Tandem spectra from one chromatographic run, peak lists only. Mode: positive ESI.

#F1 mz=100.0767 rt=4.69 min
98.0128 15
100.0755 100

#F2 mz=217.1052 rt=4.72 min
154.9959 14
192.9671 8
201.1182 9
217.1058 100

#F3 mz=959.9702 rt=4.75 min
120.9848 25
173.0819 18
339.2859 22
451.4970 31
466.8317 23
476.9845 19
551.0973 22
803.7213 19
957.9966 63
959.9696 100

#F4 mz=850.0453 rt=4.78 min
271.9472 7
297.9321 8
299.9322 9
319.9221 7
322.9813 7
451.9521 7
563.9738 17
808.0056 100
809.0060 23
850.0477 50

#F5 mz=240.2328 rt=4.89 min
111.1146 12
123.0821 17
154.0484 11
156.9860 12
223.1744 11
240.2291 100

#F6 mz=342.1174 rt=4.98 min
240.1007 8
242.1193 19
268.0982 100
269.1007 24
280.0660 17
281.0869 9
288.0855 8
298.0866 14
333.1176 8
340.0595 10

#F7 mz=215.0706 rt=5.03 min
97.9907 100
112.9652 85
155.1028 65
184.1184 93

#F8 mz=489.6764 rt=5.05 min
268.0955 100
269.0971 21
280.0640 21
298.0752 10
316.0842 22
333.1149 7
334.0950 14
337.1243 8
342.1192 12
489.6796 17

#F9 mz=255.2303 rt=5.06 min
85.1019 28
135.1233 31
137.1347 32
153.1233 37
195.0626 27
197.0733 34
237.2137 48
239.1458 29
253.2121 29
255.2290 100

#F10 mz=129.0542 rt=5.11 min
83.0850 21
129.0553 100

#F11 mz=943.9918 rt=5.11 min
105.8471 2
223.0681 11
300.8937 5
336.1290 4
437.9703 6
458.1321 4
625.8914 5
643.7571 5
854.9852 2
943.9978 100

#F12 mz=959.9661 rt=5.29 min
414.9893 17
423.9374 18
467.9360 19
601.0705 19
673.0601 16
825.9799 16
863.5970 15
879.1314 19
957.9972 23
959.9625 100

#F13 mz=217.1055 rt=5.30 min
113.9644 20
183.1099 5
188.9738 17
197.1383 7
217.1058 100

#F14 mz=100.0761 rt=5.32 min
90.9493 15
100.0771 100

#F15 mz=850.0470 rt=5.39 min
247.9258 9
254.9866 7
299.9365 7
329.9797 6
451.9563 13
656.0172 7
675.9693 10
807.9969 100
809.0024 31
850.0596 35

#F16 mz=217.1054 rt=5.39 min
199.1677 25
213.8630 6
217.1043 100

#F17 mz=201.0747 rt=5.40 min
200.0853 11
200.2032 100
200.8149 5
201.0691 50

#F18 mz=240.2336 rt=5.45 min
99.1204 85
125.1314 100
140.0446 56
152.1525 51
163.0759 73
200.2037 97
205.1268 61

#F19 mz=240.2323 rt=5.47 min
169.9269 3
174.0717 3
195.1154 8
198.9996 6
240.2292 100

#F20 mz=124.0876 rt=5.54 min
116.2450 4
124.0869 100

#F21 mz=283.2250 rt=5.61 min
123.1174 13
127.1460 22
189.0455 12
225.2223 22
240.2356 15
242.2801 24
243.2275 26
247.2549 19
281.1973 11
283.2238 100

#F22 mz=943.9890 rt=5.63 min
185.1284 13
221.0659 7
285.8359 10
296.8134 7
364.7409 10
417.0250 8
589.0482 13
590.0643 14
896.7665 7
943.9918 100

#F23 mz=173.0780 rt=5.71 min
146.1643 3
149.9393 6
155.0573 7
155.1054 11
173.0784 100

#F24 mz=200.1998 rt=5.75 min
75.0486 12
91.0400 16
157.0863 17
183.0972 16
200.2026 100

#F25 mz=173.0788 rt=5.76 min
172.0632 7
173.0765 100
173.1196 12
173.1582 18

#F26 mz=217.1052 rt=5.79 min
105.0379 78
124.0060 40
183.1350 100
198.1877 98
214.9819 40

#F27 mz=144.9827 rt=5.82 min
121.9647 54
144.9825 100

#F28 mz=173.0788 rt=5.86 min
131.0333 11
173.0786 100

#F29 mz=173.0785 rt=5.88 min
131.9287 10
150.0209 9
173.0785 100

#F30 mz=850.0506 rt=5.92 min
299.9286 8
319.9280 9
329.9757 8
543.9644 16
563.9694 10
655.9755 8
675.9738 11
808.0024 100
808.9987 13
850.0571 35

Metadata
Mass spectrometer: maXis
Preparation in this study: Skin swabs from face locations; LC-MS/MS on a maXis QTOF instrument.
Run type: pooled QC
Title: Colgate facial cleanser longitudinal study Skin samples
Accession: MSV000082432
